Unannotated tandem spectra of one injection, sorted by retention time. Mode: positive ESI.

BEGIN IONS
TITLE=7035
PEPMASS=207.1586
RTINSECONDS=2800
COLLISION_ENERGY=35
88.954 23
101.077 4
132.951 54
145.060 41
147.096 2
151.070 100
163.077 2
165.151 3
178.980 3
189.014 11
END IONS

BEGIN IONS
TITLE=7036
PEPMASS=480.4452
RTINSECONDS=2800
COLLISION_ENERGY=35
159.159 38
177.086 18
201.048 15
267.093 23
350.020 50
366.260 57
367.085 14
374.134 20
380.712 27
417.810 25
420.305 44
421.347 17
424.003 72
426.407 100
427.459 51
436.868 41
439.046 40
443.847 59
445.162 42
461.812 54
462.904 66
468.491 73
471.811 38
END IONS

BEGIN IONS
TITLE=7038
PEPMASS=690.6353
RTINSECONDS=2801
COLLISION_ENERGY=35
218.814 48
442.706 25
544.263 40
633.560 49
639.157 96
644.015 38
647.269 100
652.185 89
654.096 55
655.038 57
659.391 19
673.004 15
END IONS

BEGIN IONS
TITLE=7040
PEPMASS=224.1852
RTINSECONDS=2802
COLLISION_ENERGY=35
164.904 2
177.979 4
179.975 3
182.851 85
192.801 2
206.939 100
208.023 14
END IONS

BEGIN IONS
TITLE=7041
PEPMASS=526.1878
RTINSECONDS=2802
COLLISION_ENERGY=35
304.917 15
339.299 16
351.212 15
411.394 14
482.387 25
484.894 35
490.280 17
491.333 29
508.112 100
END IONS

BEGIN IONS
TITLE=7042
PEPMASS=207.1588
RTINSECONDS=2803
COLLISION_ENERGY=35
88.971 22
100.920 2
107.056 2
132.999 49
145.080 32
151.042 100
165.906 2
189.090 6
END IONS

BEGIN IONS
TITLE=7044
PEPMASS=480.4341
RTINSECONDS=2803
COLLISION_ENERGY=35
165.104 87
177.123 13
204.999 33
238.964 29
250.241 40
286.833 30
374.001 22
381.170 17
392.196 24
399.310 44
408.930 24
413.333 22
417.258 31
418.227 51
422.115 42
426.277 18
433.891 20
435.041 68
436.379 22
442.149 43
444.995 59
452.883 58
462.239 79
463.654 100
END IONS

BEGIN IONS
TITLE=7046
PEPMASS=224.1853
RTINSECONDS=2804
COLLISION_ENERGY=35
178.137 4
182.932 85
200.961 5
207.026 100
208.083 9
END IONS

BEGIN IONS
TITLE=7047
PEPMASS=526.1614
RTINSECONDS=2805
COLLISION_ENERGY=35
191.098 35
413.457 12
438.326 15
440.924 21
445.852 31
463.341 12
467.214 24
480.039 93
484.836 10
489.934 16
490.738 15
497.327 21
507.653 100
508.346 15
END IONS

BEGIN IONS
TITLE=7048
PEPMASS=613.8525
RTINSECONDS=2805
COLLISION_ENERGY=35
197.825 19
357.382 19
391.321 14
409.188 18
531.852 26
532.803 43
574.057 12
577.373 45
595.375 100
595.976 26
596.737 19
END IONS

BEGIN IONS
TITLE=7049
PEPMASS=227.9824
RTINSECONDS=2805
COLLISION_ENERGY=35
97.031 2
168.937 3
169.963 5
175.140 3
182.069 2
183.039 2
186.945 100
191.070 4
209.083 5
210.073 14
211.078 11
END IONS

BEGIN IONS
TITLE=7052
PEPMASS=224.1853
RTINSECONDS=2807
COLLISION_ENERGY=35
164.858 3
178.070 3
182.833 89
200.870 4
206.177 4
207.088 100
207.971 15
END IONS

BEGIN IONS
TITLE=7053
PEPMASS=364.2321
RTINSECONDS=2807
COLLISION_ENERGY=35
109.052 7
115.067 16
123.036 53
125.047 9
138.935 5
142.956 5
156.916 9
159.085 5
169.002 27
176.975 6
195.052 25
201.060 9
213.147 9
231.153 4
232.194 5
233.235 7
240.930 55
245.123 4
251.157 15
261.031 20
266.294 12
267.259 7
282.999 5
287.315 12
301.008 58
301.885 7
305.708 10
311.106 7
317.828 13
318.654 23
320.125 7
323.093 12
328.823 15
332.758 8
346.123 100
347.184 39
END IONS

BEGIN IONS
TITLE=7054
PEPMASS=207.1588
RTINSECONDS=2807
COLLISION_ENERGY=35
88.980 22
100.916 2
132.985 54
145.098 34
150.977 100
165.094 3
179.011 2
186.141 2
189.066 10
END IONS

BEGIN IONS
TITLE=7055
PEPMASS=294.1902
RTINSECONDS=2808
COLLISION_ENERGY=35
101.032 9
121.026 3
122.975 6
180.965 4
249.049 100
252.920 6
259.296 3
276.071 21
276.896 4
END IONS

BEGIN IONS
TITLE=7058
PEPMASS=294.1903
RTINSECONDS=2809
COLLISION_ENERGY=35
101.048 6
122.942 4
180.933 3
188.952 2
230.775 15
247.872 3
249.021 100
252.865 3
276.086 19
277.009 2
END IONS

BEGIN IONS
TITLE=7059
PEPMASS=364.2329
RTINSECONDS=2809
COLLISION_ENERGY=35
110.916 6
115.013 60
123.043 98
133.019 10
143.066 16
165.065 9
169.024 32
180.987 17
195.158 10
205.035 27
222.881 8
231.979 19
241.223 26
243.131 8
251.114 21
261.030 6
271.218 14
274.150 7
281.700 10
283.235 26
300.244 38
301.135 84
304.785 11
315.151 12
318.143 13
319.834 15
320.720 7
322.053 6
322.821 15
328.220 6
328.959 10
335.720 18
340.797 10
344.263 8
346.206 100
347.260 31
END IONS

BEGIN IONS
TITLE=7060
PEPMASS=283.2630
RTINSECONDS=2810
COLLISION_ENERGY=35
80.883 3
92.959 2
95.031 15
97.088 3
107.039 3
109.047 18
111.120 2
121.052 9
123.038 18
135.007 19
137.066 4
149.139 13
151.016 5
155.125 3
157.119 4
163.132 10
165.048 6
167.035 5
168.941 3
177.112 8
181.146 3
184.948 3
195.049 4
199.070 3
205.197 4
208.888 5
213.197 6
221.111 2
222.750 2
224.944 11
226.939 2
237.029 7
241.202 11
247.203 32
265.197 100
266.925 6
END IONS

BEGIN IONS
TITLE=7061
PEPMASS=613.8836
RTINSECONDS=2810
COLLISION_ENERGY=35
280.794 26
353.355 26
355.668 43
368.157 24
373.914 52
413.309 62
480.385 21
509.288 100
512.835 30
555.108 82
570.791 73
576.107 41
595.986 51
END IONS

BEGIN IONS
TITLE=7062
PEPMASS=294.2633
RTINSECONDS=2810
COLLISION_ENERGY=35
100.951 7
121.107 2
123.022 4
180.974 4
220.107 2
249.111 100
253.015 7
258.977 3
276.096 11
277.013 5
END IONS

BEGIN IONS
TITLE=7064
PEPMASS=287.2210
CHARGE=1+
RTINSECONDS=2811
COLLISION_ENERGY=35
110.887 3
121.042 3
123.928 4
124.975 10
143.003 3
145.028 3
149.115 3
154.928 3
157.137 4
169.184 5
173.026 7
174.978 24
184.960 2
187.021 6
189.004 12
196.999 10
199.227 12
209.113 3
211.240 4
214.980 24
216.080 12
223.216 5
224.949 16
226.846 2
230.950 10
233.283 5
240.878 19
251.714 2
255.122 5
269.108 100
270.098 11
END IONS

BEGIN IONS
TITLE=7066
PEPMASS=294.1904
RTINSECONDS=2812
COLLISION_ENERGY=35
100.874 11
123.062 9
173.142 2
180.980 6
236.191 3
249.126 100
253.014 6
258.110 2
259.080 3
276.185 21
277.014 6
END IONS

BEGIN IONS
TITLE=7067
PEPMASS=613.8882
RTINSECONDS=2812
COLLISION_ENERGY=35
222.762 18
352.891 38
405.138 20
412.151 63
485.493 32
516.970 59
526.149 30
561.359 18
567.863 61
570.955 28
589.711 100
596.356 84
END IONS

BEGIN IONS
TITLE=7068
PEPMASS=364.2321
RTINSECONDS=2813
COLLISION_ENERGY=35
113.147 6
115.007 43
121.050 6
126.975 20
140.978 24
155.016 19
168.990 39
187.102 7
195.022 12
212.759 25
223.142 23
229.283 12
240.991 55
251.075 73
260.898 41
267.061 7
282.711 26
283.334 10
288.204 13
299.308 10
301.048 84
303.816 11
304.902 13
308.851 6
310.163 10
317.984 15
318.904 15
319.914 14
322.727 38
328.250 29
329.075 7
332.761 7
342.803 8
346.222 100
347.310 21
348.150 7
END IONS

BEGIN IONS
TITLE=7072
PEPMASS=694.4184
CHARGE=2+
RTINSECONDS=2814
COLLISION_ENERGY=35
351.210 4
447.315 2
456.859 3
469.735 2
568.154 3
579.535 5
588.951 7
610.534 9
641.936 4
676.562 13
677.301 100
921.622 5
998.446 2
1194.536 4
END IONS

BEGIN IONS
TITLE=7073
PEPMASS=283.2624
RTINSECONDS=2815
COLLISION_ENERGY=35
80.921 3
92.981 4
95.085 21
97.098 4
109.007 14
121.059 13
122.989 10
125.133 3
135.025 15
137.081 8
149.145 12
151.013 5
155.136 4
163.195 11
165.183 5
168.988 3
171.191 2
177.128 9
179.135 4
185.172 4
187.102 5
194.984 4
196.924 3
199.093 3
209.033 3
213.235 3
224.922 3
237.048 5
241.181 7
241.889 3
247.292 42
255.118 4
265.281 100
267.025 5
268.143 3
END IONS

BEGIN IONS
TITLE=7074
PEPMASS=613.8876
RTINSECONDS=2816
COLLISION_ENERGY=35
355.125 46
358.060 35
371.976 28
373.671 21
407.190 37
468.367 28
523.300 28
525.021 38
560.121 24
567.941 78
577.257 21
596.297 100
END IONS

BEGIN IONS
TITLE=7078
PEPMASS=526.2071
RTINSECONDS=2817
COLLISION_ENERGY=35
187.135 22
338.310 97
394.477 24
421.932 58
436.191 50
441.094 45
445.063 45
462.885 26
465.058 68
479.948 99
481.869 59
483.127 22
499.067 38
503.395 21
508.199 100
516.659 80
517.446 71
END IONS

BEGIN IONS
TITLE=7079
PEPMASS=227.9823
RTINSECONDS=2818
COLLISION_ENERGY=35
169.067 4
170.050 2
186.965 100
208.204 3
209.125 5
210.146 10
END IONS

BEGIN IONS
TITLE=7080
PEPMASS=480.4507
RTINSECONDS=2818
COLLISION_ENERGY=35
137.015 15
144.941 28
147.063 11
155.076 58
187.210 10
195.095 12
222.828 16
309.248 28
348.963 53
359.091 22
363.248 50
367.377 13
397.364 22
402.679 19
420.322 34
433.703 9
434.930 37
438.767 9
444.673 22
445.285 40
448.398 10
462.152 100
463.166 48
END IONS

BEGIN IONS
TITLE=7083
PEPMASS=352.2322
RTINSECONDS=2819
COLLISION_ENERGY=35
111.059 7
123.025 26
124.846 3
131.025 4
137.000 3
162.969 3
169.152 2
179.168 4
181.143 8
188.079 4
229.249 2
256.111 3
261.091 5
270.968 4
278.204 10
287.341 10
288.192 12
288.896 30
294.142 2
306.770 10
308.329 3
310.217 3
316.174 11
329.131 2
333.722 25
334.332 100
335.115 12
337.146 3
338.077 9
END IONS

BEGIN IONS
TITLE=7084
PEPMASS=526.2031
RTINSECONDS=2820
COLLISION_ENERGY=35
338.373 22
414.989 87
452.245 33
469.230 100
480.656 15
489.945 30
497.438 48
505.025 71
508.363 71
END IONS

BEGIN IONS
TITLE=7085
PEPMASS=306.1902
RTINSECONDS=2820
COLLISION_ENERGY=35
115.041 3
120.986 4
124.902 2
126.866 3
139.163 3
144.884 4
165.101 5
169.102 9
180.913 3
184.960 14
186.954 14
203.075 3
212.195 4
214.163 6
215.008 4
217.174 4
224.905 4
228.844 4
242.099 9
243.023 53
246.136 61
247.195 8
250.241 2
252.872 3
257.146 8
259.218 9
259.981 6
261.020 13
262.327 9
265.079 28
270.884 28
274.314 5
278.121 4
283.027 6
288.139 60
289.081 100
END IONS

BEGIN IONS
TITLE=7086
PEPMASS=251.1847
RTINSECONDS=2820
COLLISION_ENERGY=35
81.045 2
100.900 8
114.966 8
116.851 100
123.014 7
133.096 3
137.110 4
144.959 4
174.897 81
180.931 3
187.145 5
191.223 4
192.888 30
205.155 9
207.039 3
208.895 8
209.901 8
223.004 3
233.087 74
233.955 3
END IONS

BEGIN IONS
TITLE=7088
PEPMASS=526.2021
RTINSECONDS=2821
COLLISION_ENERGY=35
201.841 30
269.939 26
281.217 52
297.202 35
323.332 51
334.210 62
360.163 35
408.083 60
426.114 61
440.935 79
444.899 24
463.062 54
479.311 33
480.017 100
480.823 42
482.159 44
483.480 24
485.251 27
486.811 35
497.925 40
508.272 74
END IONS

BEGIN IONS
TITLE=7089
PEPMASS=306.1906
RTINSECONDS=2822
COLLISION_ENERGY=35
96.905 2
113.089 3
114.957 3
125.151 4
140.945 3
144.149 6
162.159 3
168.936 9
186.779 7
192.091 2
210.973 2
215.057 3
225.936 3
243.006 31
245.244 6
246.231 83
247.195 6
250.185 3
252.801 4
260.164 12
261.035 13
265.029 20
271.133 7
274.180 2
275.900 2
278.028 3
288.103 55
289.104 100
297.795 3
END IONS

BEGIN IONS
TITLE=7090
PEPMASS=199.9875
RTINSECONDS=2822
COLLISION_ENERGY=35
95.923 2
97.993 3
111.107 3
158.829 100
181.132 3
182.037 2
END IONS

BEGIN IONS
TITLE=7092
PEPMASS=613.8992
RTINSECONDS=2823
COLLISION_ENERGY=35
300.318 23
336.950 18
345.171 63
358.086 33
497.399 73
508.931 100
532.167 89
570.448 42
572.921 20
578.039 31
594.748 78
595.857 93
END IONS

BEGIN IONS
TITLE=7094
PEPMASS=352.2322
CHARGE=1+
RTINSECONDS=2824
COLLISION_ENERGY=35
101.022 6
110.939 3
112.911 10
131.139 11
136.920 7
140.918 7
161.114 2
166.989 3
177.156 3
190.086 3
199.155 4
215.206 5
222.010 3
230.901 4
238.054 5
255.300 3
258.053 7
260.230 6
271.313 5
276.166 3
278.145 13
288.802 59
294.230 2
306.037 11
307.005 3
307.925 4
311.042 7
316.276 7
324.065 10
334.111 100
334.992 20
335.868 4
340.245 8
END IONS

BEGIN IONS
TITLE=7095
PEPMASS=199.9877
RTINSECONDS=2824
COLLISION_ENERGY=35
83.036 2
84.066 3
110.968 2
158.885 100
181.029 3
182.062 3
END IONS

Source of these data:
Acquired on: LTQ-FT (Thermo Fisher Scientific)
Sample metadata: a blank or control run
Project: LC-MS analysis of parsley
